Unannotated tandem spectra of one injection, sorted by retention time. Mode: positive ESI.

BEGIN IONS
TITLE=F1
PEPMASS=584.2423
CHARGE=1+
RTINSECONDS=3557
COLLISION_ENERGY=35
179.0506 68
180.9916 16
274.0669 57
275.2172 31
290.1025 74
301.1735 38
308.0942 330
309.1705 16
310.1942 32
325.3690 25
326.1785 312
352.1445 27
419.3289 40
437.2435 999
454.5507 33
455.1997 227
509.3419 165
522.3660 20
540.4380 93
565.1941 22
566.2966 356
567.4314 15
END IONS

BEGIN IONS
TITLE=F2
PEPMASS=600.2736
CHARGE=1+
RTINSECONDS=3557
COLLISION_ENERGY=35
241.2662 30
273.2452 61
274.1332 61
325.1848 46
341.2446 28
350.3492 65
368.2220 30
402.3847 50
420.3998 26
421.3166 173
435.3884 27
439.4367 36
453.3027 934
471.3153 162
475.3027 47
507.2621 134
525.3745 62
550.4285 145
564.4907 88
568.2631 51
581.7612 359
582.3909 999
END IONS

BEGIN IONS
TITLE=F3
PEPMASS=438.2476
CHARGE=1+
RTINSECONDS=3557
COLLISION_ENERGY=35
175.1953 14
189.1658 20
193.1416 16
194.1520 25
208.2244 26
222.1998 26
236.1692 18
237.1987 12
245.2925 32
263.2033 36
273.2481 27
274.2346 56
292.2607 857
298.2327 22
302.2201 70
320.2639 46
364.7870 12
391.2458 32
392.3711 47
402.3790 15
410.4655 11
420.3253 999
END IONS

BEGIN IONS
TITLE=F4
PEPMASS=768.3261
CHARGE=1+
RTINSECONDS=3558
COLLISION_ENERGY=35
276.1463 68
318.2961 50
327.1874 63
328.2596 61
345.1478 242
364.2834 52
381.2582 84
406.3514 57
457.3893 79
474.3039 250
475.3345 174
493.3570 80
510.3203 32
586.4259 62
603.3456 792
604.4117 73
621.3365 814
639.2786 184
706.5139 103
732.5051 59
733.4339 37
750.3259 999
END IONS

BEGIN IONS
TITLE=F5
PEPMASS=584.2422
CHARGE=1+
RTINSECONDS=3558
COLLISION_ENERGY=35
179.0828 52
181.1149 25
274.1461 74
275.1947 32
290.1185 42
301.2811 22
308.1089 259
309.2171 15
310.1846 19
326.1109 220
352.1838 37
419.3397 24
437.2565 999
454.6536 51
455.3480 181
491.2555 15
509.3937 141
522.4477 19
540.5082 86
548.5065 14
566.2121 299
567.4133 25
END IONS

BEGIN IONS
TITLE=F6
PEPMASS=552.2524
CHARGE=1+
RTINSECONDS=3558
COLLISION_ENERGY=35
372.3130 999
373.3603 28
408.2789 13
477.3895 13
495.4109 15
534.4705 11
END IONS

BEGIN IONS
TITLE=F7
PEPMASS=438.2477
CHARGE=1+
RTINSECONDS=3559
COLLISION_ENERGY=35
180.0820 12
189.1425 16
193.1208 14
194.1116 19
207.9922 24
209.2516 19
222.1860 20
227.2440 19
236.2549 20
237.2028 12
245.2448 30
263.3087 26
292.2481 868
298.1967 16
302.2888 66
320.3430 41
364.8371 11
391.3000 30
392.3514 54
402.3341 13
410.2888 13
420.2986 999
END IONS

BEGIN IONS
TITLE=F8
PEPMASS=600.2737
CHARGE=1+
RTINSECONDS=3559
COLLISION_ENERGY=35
241.2749 29
273.2777 58
274.2530 47
318.2438 22
325.2175 45
350.2429 64
369.4017 26
402.3510 33
421.3928 167
435.3904 28
439.3402 26
453.2872 760
471.1854 182
475.3097 33
507.4451 108
525.4212 69
549.5790 22
550.3375 144
564.3713 53
568.1341 35
581.4026 108
582.4020 999
END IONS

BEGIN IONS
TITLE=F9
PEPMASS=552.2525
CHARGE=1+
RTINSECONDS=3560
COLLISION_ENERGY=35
372.3326 999
373.3636 22
408.2501 10
477.3213 15
495.3613 13
END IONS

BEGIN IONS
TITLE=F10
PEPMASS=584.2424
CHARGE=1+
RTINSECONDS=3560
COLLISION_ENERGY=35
179.0228 32
181.1025 20
217.1730 10
274.1920 60
275.2723 20
290.1149 29
301.2341 14
308.0697 175
310.2025 22
316.3007 11
326.0414 146
352.2664 36
404.2424 12
419.2560 35
437.2407 999
454.4771 35
455.2300 192
509.3409 133
522.3531 13
540.4194 89
566.2392 227
567.2991 17
END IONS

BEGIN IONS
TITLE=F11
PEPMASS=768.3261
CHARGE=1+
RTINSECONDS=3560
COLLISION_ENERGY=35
276.0831 64
318.1667 35
327.0903 56
328.1354 39
345.2300 187
346.2729 47
364.2994 40
381.2556 91
406.4451 59
457.4172 58
474.2371 142
475.3922 146
493.4342 87
586.3017 33
602.7274 59
603.3994 581
604.4542 64
621.3284 700
639.3508 128
706.6146 105
732.4260 56
750.3266 999
END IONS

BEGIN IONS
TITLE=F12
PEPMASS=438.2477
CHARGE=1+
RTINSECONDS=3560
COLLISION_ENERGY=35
175.1604 13
194.1776 22
208.1986 22
209.2128 12
222.1622 20
236.1421 15
245.2236 36
246.2685 10
263.1764 44
273.2356 32
274.3022 55
292.2391 859
298.1826 19
302.3403 61
320.3147 38
365.0071 19
391.1902 33
392.3735 40
402.2678 12
410.3711 13
420.3315 999
END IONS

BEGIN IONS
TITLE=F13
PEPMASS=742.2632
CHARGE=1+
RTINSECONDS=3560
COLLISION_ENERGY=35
310.1510 21
415.3012 100
420.3111 34
423.3094 83
433.2736 192
443.2174 40
445.2765 40
449.2759 66
451.3788 20
469.3374 46
492.2759 70
510.3322 30
520.1917 24
577.2804 71
595.3009 999
613.2740 379
649.3126 142
666.8841 41
667.5504 138
706.2888 83
723.6058 89
724.3494 759
END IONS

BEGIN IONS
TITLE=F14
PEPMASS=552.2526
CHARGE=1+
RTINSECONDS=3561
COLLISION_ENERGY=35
372.3456 999
373.3644 24
408.2666 12
477.4348 13
495.3872 13
END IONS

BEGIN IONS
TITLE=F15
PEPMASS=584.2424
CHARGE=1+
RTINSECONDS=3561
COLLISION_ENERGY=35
179.0646 28
181.0739 17
274.1028 63
275.2579 13
290.1410 39
301.2871 13
308.1170 153
310.2365 16
326.0103 143
352.3190 34
404.3359 12
419.3088 32
437.2514 999
455.2468 210
509.2969 137
522.5141 12
540.4479 82
566.2281 234
567.2986 23
END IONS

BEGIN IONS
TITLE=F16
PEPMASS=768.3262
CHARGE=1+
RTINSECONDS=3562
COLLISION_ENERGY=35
276.2682 58
327.2646 74
328.3293 43
345.2148 233
346.2917 45
364.3172 65
381.1534 78
406.3852 73
457.3588 68
474.2429 193
475.3316 172
493.3367 109
586.2735 44
603.3469 908
604.4500 90
621.3439 818
639.3439 170
688.4922 44
706.5700 82
732.4135 52
749.8201 196
750.4573 999
END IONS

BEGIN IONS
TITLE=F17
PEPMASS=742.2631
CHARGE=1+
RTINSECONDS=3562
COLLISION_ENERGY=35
397.3334 21
415.1522 73
419.7745 17
420.4399 46
423.3264 66
433.2563 164
443.2748 34
445.1545 38
449.1743 79
469.2214 26
492.1758 77
510.1624 45
520.3571 24
577.3488 74
578.3615 29
595.2988 999
613.4064 432
649.4099 96
667.2828 174
706.2969 50
723.9174 210
724.5284 577
END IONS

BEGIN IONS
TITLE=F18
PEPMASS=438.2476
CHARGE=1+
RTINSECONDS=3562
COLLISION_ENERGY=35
175.1250 14
189.1395 12
193.1786 14
194.2310 23
208.2249 29
222.2079 22
236.2212 20
237.2212 14
245.2321 29
263.1718 38
273.2273 24
274.2554 66
292.2701 985
298.1892 18
302.3578 62
320.2851 51
373.9503 12
391.2697 21
392.3751 59
402.4305 15
419.7762 95
420.3828 999
END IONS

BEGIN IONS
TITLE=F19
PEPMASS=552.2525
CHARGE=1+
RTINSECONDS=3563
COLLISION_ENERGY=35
372.3085 999
373.3724 29
408.3666 12
477.3871 15
495.4345 14
END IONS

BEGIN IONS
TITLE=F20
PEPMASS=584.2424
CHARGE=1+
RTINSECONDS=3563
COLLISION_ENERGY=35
179.0985 19
181.0068 22
274.2032 61
275.2531 21
290.1929 18
301.2235 12
308.0991 123
309.0696 12
310.2636 14
325.3837 16
326.1794 98
352.1767 31
404.2806 14
419.4247 30
437.3086 999
454.7514 45
455.3834 143
509.3522 142
522.4427 16
540.4094 73
566.3256 210
567.2258 17
END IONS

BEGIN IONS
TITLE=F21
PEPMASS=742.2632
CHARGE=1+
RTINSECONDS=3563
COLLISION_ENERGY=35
415.2914 89
420.2408 39
423.3635 92
433.2678 218
443.2699 40
445.3278 44
449.2784 65
451.2289 23
469.4204 31
492.2231 77
510.1906 40
520.3627 22
567.2957 23
577.2947 80
578.4007 24
595.2969 999
612.4015 26
613.3422 378
649.3091 116
667.4954 160
706.3716 61
724.2906 790
END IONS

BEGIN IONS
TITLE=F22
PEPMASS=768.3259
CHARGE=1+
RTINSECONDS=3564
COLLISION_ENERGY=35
276.2278 57
318.2239 46
327.2439 103
328.2227 50
345.1090 247
364.3654 51
381.2090 102
406.3885 51
457.3529 59
474.2944 196
475.3578 155
493.4871 79
510.3203 40
586.4371 54
603.4119 748
604.4966 61
620.8317 110
621.4476 643
639.3607 177
706.5256 101
732.2597 43
750.3226 999
END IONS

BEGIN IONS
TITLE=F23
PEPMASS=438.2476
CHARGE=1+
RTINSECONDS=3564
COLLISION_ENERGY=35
189.0821 18
193.1334 14
194.1995 18
208.2339 23
209.2537 15
222.1612 28
227.2503 14
236.1701 17
245.2050 42
273.2065 30
274.2617 56
292.2586 901
298.1609 17
302.3676 82
320.3144 49
363.6859 12
364.8499 27
391.2013 40
392.4135 50
402.2637 16
420.4225 999
END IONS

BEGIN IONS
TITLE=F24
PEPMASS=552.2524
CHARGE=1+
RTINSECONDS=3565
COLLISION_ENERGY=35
372.3114 999
373.3271 21
477.3265 16
495.4213 13
END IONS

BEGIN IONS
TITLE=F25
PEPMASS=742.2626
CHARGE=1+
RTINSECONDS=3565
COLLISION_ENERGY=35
415.3021 84
420.3223 46
423.2955 73
433.3309 210
443.3278 31
445.3221 34
449.1938 68
451.2568 24
469.2693 41
492.3657 67
510.1771 39
567.2812 26
577.3940 76
578.3749 35
595.2798 999
612.7122 71
613.4340 393
649.3683 132
667.3977 183
706.2844 68
723.6063 98
724.3452 745
END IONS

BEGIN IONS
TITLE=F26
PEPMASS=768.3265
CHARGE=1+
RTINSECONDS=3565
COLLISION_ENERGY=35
276.2382 71
327.1522 85
345.2570 218
346.2750 50
364.2783 66
381.2327 65
406.4081 74
457.3574 50
474.3066 200
475.4134 150
492.4130 43
493.3601 117
586.3234 42
603.3609 802
604.3845 88
621.3411 864
638.8773 58
639.5169 194
706.5562 122
732.3326 67
749.7096 101
750.4388 999
END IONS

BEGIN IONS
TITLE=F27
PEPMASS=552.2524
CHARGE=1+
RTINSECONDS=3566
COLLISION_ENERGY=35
372.2950 999
373.3033 310
408.2881 11
477.3296 14
495.3897 14
END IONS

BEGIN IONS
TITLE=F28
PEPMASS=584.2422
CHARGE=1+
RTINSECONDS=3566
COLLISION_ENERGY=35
179.0522 23
181.1150 19
274.1415 50
275.2343 16
290.1866 27
301.2286 20
308.2009 113
310.1898 16
325.9840 94
352.1671 45
404.3812 13
419.3044 30
436.1018 31
437.2479 999
455.2896 182
509.2330 143
522.4296 16
539.7689 14
540.4404 82
565.6177 22
566.3220 182
567.2065 15
END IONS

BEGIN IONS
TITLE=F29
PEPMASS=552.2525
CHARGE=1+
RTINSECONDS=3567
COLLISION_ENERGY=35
372.2968 999
373.3016 26
408.4290 12
477.2665 11
495.4444 11
534.4963 12
END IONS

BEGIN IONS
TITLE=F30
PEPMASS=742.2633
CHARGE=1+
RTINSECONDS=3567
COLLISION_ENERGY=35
310.1507 27
415.2526 69
420.2698 45
423.3751 55
433.3350 208
443.2206 41
445.2177 27
449.3025 52
469.3752 34
492.2970 63
510.3394 39
572.4357 22
577.3239 83
578.2263 27
595.2994 999
612.2428 38
613.3679 465
649.4771 108
667.4241 235
706.4626 59
723.6815 132
724.3710 698
END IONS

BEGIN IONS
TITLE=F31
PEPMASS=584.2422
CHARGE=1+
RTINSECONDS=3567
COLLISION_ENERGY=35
181.0968 21
274.1831 90
275.2327 18
290.2258 21
301.2696 18
308.0696 80
310.1860 24
325.3872 16
326.1928 75
352.1744 41
419.3414 28
437.2874 999
438.2768 260
455.1490 307
456.2300 50
509.3293 117
510.4302 43
522.4510 17
540.3376 124
541.4243 27
566.3422 181
567.3158 85
END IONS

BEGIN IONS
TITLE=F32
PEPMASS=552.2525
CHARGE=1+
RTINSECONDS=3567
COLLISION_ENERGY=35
372.3673 999
373.3486 240
477.2584 11
495.3519 14
END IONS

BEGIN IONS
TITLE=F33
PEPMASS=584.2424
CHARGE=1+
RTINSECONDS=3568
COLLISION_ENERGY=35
178.9901 24
181.0378 15
274.0915 54
275.2590 20
290.1692 20
301.3190 22
308.1481 137
309.3369 15
310.1248 18
325.2075 17
326.1718 88
352.1539 39
419.2249 43
437.2572 999
455.1840 225
508.8129 16
509.4356 121
522.4187 21
540.2885 126
548.3616 19
566.2548 235
567.1164 19
END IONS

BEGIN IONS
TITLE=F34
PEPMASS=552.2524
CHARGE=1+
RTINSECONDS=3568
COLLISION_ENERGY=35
372.2927 999
373.3449 24
408.2474 10
477.3757 17
495.4119 14
534.4293 10
END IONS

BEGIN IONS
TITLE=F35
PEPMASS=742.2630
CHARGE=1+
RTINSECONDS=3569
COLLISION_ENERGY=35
415.2006 88
420.3125 49
423.3607 75
433.3028 281
443.2113 36
445.1588 42
449.3764 30
469.4865 40
492.3831 50
510.3059 72
566.1972 35
567.3179 34
568.3533 35
577.3179 133
594.7820 144
595.4271 999
613.2844 712
649.4057 155
666.7459 30
667.4586 239
706.4132 69
724.2460 971
END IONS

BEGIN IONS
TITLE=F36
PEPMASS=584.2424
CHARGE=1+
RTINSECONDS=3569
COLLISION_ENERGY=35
179.0277 27
180.9611 29
274.1083 73
275.2242 34
301.1703 50
308.1177 113
309.1678 22
310.2492 31
326.1575 97
352.1669 51
419.2216 35
437.2777 999
438.2733 247
455.2131 254
456.2394 55
509.3634 130
510.3749 40
522.3140 29
540.3293 145
541.3810 38
566.3039 245
567.3121 73
END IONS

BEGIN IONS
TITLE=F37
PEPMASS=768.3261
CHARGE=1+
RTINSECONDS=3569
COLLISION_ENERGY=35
276.0745 91
327.1547 140
328.2149 34
345.1382 176
346.3907 49
364.2982 43
381.2126 63
406.2184 68
447.3417 33
457.3536 53
474.3375 218
475.4091 135
493.4261 111
586.3250 36
603.3581 733
604.4391 83
620.4086 56
621.4205 713
639.3865 198
706.5610 113
732.3250 71
750.2979 999
END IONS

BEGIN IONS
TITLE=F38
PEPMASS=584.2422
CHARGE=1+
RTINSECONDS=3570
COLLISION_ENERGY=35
178.9967 32
181.0638 28
256.9369 14
274.0693 57
275.1796 31
290.0990 26
293.2033 13
300.7814 15
308.0349 138
310.2120 14
325.3099 23
326.1300 82
352.2692 32
419.3267 36
437.3155 999
455.3091 197
509.4088 150
522.3947 26
540.4024 197
548.4224 19
565.6736 43
566.3523 200
END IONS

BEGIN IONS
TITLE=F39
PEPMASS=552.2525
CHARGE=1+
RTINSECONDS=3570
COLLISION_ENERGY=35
372.2966 999
373.4157 24
408.2726 12
477.2548 16
495.3065 15
END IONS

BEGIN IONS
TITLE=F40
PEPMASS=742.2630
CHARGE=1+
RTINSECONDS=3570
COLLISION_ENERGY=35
415.2617 60
420.3812 37
423.3589 53
433.2257 263
443.1443 29
445.2563 27
449.2573 52
469.2541 28
492.2603 39
510.3043 66
520.2163 30
567.5565 31
577.4606 79
578.3145 35
594.1371 44
595.2826 999
612.5039 96
613.3405 506
649.2850 104
667.5302 227
706.3170 47
724.3073 902
END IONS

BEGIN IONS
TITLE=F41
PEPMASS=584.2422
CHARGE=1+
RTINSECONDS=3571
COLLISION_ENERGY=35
179.0362 20
274.1097 74
275.2230 45
301.2274 52
308.0982 113
309.1380 25
310.1655 23
326.1415 136
352.2261 72
419.1929 40
437.2932 999
438.2825 290
455.2289 305
456.2245 71
509.3680 141
510.3318 52
522.3389 38
540.4127 190
541.4565 63
566.3655 283
567.4107 134
568.3583 17
END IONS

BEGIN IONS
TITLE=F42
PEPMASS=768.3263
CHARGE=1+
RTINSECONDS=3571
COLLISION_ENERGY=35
276.1264 40
320.2571 55
327.2400 76
328.2938 85
345.2457 218
364.1044 51
381.2457 79
406.4424 41
457.3528 42
474.3160 221
475.3036 143
493.4188 119
586.4836 57
603.3181 833
604.4564 49
620.5051 56
621.3810 678
639.2275 156
706.5729 107
732.4925 74
749.6633 93
750.4339 999
END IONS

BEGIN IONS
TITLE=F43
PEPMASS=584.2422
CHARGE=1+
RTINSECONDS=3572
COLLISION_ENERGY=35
178.9729 31
181.0876 18
274.0724 57
275.2465 39
290.0909 27
301.2325 48
308.0952 150
310.2713 31
325.3575 21
326.1271 115
352.1298 37
419.2864 32
437.2280 999
455.1393 235
508.7457 19
509.3807 165
522.3198 31
539.8544 39
540.4793 183
565.6340 35
566.3400 248
567.4087 20
END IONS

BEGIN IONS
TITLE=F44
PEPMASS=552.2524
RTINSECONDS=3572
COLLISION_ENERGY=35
372.3408 999
373.3289 19
477.2415 12
495.5179 19
END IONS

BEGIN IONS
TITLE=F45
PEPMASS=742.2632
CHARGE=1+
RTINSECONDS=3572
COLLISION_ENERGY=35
367.2963 27
385.1775 31
407.2679 29
415.3165 70
433.3130 280
443.3024 32
445.3564 27
449.0652 43
492.3541 44
510.2267 29
567.5029 36
572.4188 33
576.8629 51
577.5071 92
594.5605 150
595.3251 971
613.2758 878
649.3857 107
667.4727 276
706.3212 51
723.6057 143
724.4252 999
END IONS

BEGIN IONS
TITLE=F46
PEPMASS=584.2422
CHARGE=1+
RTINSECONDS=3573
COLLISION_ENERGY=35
178.9917 36
274.0829 99
275.2598 61
301.1655 99
308.0764 167
309.1252 27
310.2263 41
326.0381 150
352.3509 27
419.2295 34
437.2788 999
438.2756 263
455.1711 386
456.3066 77
509.3223 162
510.4752 49
522.4084 34
540.3978 278
541.3858 75
548.4349 29
566.3008 323
567.3158 124
END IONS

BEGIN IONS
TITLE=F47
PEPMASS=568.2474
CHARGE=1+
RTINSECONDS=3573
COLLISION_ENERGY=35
181.0892 49
198.9765 22
241.2244 22
259.0879 51
261.2137 21
274.1162 90
292.2478 20
295.3064 35
310.2141 45
336.2047 25
388.3931 70
403.2765 176
421.2190 999
438.4438 119
439.3301 158
465.3988 29
474.6673 24
475.3942 65
493.1227 123
532.3899 35
550.1957 902
558.5688 44
END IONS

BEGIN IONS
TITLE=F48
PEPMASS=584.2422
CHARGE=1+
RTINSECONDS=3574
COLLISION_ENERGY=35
179.0221 52
181.0738 22
274.1136 58
275.2197 61
290.2571 34
301.2830 82
308.0790 207
310.1311 22
326.0916 193
352.2496 33
404.3676 21
419.2618 49
437.2202 999
454.6774 45
455.3486 274
491.3456 20
508.5590 21
509.3469 162
522.3364 38
540.3713 297
565.6505 76
566.3215 273
END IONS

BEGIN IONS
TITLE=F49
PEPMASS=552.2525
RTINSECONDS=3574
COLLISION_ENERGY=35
372.3328 999
373.4294 24
408.3882 12
477.3882 18
495.4022 16
534.4265 16
END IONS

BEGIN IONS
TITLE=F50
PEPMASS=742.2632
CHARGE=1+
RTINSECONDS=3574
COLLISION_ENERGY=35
407.3173 26
415.3231 48
420.4110 34
423.3173 42
433.2335 231
449.2249 31
451.1707 25
467.3588 29
492.2747 64
510.2493 97
566.1996 44
567.5102 29
568.4407 30
572.3726 25
577.3292 82
595.2777 993
612.1674 55
613.3026 708
649.2912 95
667.4107 220
706.3796 31
724.2322 999
END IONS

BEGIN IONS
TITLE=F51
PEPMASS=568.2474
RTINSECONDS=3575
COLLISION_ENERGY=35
180.9487 40
261.1274 27
274.0804 93
336.0968 27
343.2776 27
370.3503 31
388.2900 55
402.7980 51
403.4006 188
420.6559 97
421.2913 999
437.3481 39
438.4910 87
439.2497 164
465.3519 27
475.4495 102
492.0995 44
493.2628 95
532.2309 62
549.6856 256
550.3491 801
559.1387 32
END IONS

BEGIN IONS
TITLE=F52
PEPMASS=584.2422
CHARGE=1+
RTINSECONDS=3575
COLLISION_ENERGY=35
179.1043 29
181.0560 28
274.1254 68
275.2045 95
290.0673 42
301.2445 117
308.0427 192
310.1177 52
326.1249 169
352.2034 41
419.3054 45
437.2695 999
438.2814 237
455.2308 392
456.2467 83
509.2710 137
510.3371 76
522.4981 47
540.3547 316
541.4543 83
566.3120 338
567.2917 164
END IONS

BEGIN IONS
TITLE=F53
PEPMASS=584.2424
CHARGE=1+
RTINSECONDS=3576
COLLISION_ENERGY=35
179.0465 77
181.0915 24
274.0982 70
275.2846 101
290.1754 50
301.1810 153
308.0717 343
310.1758 44
326.0897 256
352.3010 38
419.3453 49
436.1289 66
437.2546 999
455.1469 436
468.4687 25
491.2676 24
509.3687 214
522.3023 62
539.7512 41
540.3932 332
565.5239 80
566.3421 448
END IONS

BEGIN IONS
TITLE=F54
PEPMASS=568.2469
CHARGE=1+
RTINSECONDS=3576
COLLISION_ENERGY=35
181.0193 28
259.2917 49
274.1271 61
293.3062 26
310.1205 26
336.2521 36
387.7863 32
388.4464 47
403.2868 320
404.1919 23
420.5109 58
421.3644 999
422.3643 28
438.2354 79
439.2983 209
465.3740 47
475.3387 100
492.5541 28
493.3923 94
532.4095 35
549.7656 206
550.4274 799
END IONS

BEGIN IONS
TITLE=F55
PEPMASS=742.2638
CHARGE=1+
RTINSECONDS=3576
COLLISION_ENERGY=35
343.2418 63
415.2216 43
433.2941 243
437.3410 37
445.3861 42
449.1699 38
492.2894 45
510.2233 49
566.3115 58
567.3489 39
568.2415 25
572.2226 26
577.3328 88
594.5378 211
595.3376 999
612.7528 136
613.4914 728
649.2751 63
667.4314 203
706.3276 44
723.8016 218
724.4055 735
END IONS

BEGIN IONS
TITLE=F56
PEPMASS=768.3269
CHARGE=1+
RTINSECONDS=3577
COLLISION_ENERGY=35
276.1344 87
327.1775 69
345.3167 277
346.2722 54
364.1329 63
381.2592 86
406.1886 55
457.3228 54
474.1845 275
475.3226 170
493.3843 75
602.7553 57
603.4316 605
604.5375 91
620.7532 62
621.4627 834
639.4232 180
706.6310 119
732.5825 124
733.6208 55
749.4094 72
750.3868 999
END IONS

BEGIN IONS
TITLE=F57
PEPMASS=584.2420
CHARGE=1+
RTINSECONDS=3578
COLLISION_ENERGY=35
178.9796 75
274.1093 41
275.2185 121
290.0970 71
301.2492 211
308.1611 358
310.2440 43
326.1780 340
352.1304 63
419.2142 51
435.3707 36
436.3878 105
437.2974 999
455.1953 560
508.4630 44
509.3765 248
522.4233 56
540.3132 271
548.3807 41
565.2294 73
566.3351 453
567.4637 31
END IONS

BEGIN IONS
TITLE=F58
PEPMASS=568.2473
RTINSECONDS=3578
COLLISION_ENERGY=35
259.2869 22
274.1740 46
310.2195 30
336.1535 33
369.2100 39
370.4046 21
388.4094 80
403.4006 303
420.6700 56
421.2736 819
422.3916 53
438.7086 143
439.4241 181
465.4354 38
475.3636 114
493.4034 105
507.4647 33
522.3594 21
532.4315 46
549.6180 175
550.3198 999
558.6646 19
END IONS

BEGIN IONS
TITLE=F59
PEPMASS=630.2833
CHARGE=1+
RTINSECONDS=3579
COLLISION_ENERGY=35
310.2356 12
469.3467 36
501.2442 12
565.1940 15
566.3659 33
585.5715 13
586.4503 18
598.2759 999
598.9555 14
611.4090 30
612.2973 58
620.2961 11
END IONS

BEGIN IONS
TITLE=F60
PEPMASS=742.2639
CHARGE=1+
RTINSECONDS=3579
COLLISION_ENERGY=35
343.2886 153
415.2674 47
417.2126 29
433.3247 153
449.2847 33
492.4634 42
509.7719 22
510.4659 28
559.3209 31
562.4930 23
566.1959 59
567.3770 63
572.3929 29
576.8500 28
577.5366 79
594.7349 178
595.3502 912
613.2959 999
649.4370 55
667.4440 299
723.6770 114
724.3702 731
END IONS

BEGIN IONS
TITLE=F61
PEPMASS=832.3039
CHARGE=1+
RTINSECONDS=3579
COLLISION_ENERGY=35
523.3031 22
578.3151 45
596.2312 132
609.7963 36
610.5672 26
628.3827 79
653.4511 132
669.1244 24
671.3196 650
684.5589 48
685.4412 218
701.7042 22
702.7281 161
703.3626 617
725.3677 102
757.0612 62
757.7134 32
782.4059 46
799.5942 226
800.3282 999
813.3850 23
814.3829 99
END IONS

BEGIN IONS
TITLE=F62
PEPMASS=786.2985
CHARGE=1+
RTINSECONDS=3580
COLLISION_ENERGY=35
536.2908 22
554.4576 44
563.6048 17
564.3733 123
565.3960 14
582.2624 299
637.5173 20
638.5990 98
639.4384 999
640.3500 38
655.3008 15
656.5909 133
657.3773 871
693.2448 27
710.7607 59
711.4307 222
767.9409 15
768.5722 70
END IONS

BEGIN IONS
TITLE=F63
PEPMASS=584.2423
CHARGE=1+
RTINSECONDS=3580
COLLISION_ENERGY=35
179.0284 121
180.9908 37
257.1145 36
274.1191 47
275.2052 290
290.1463 56
301.2629 273
308.1586 556
310.0953 79
326.1223 484
352.1747 69
437.2848 999
455.2722 743
465.3796 36
491.3165 38
509.3908 330
522.2936 46
539.6966 48
540.4347 215
548.5295 35
565.2675 138
566.2960 573
END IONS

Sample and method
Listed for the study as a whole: Petroselinum crispum, blank sample
Acquired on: LTQ-FT (Thermo Fisher Scientific)
Run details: treatment: cultivation shelf grown, 34S labeled; organism: Petroselinum crispum; tissue: root; cultivar: Paramount
Project: LC-MS analysis of parsley
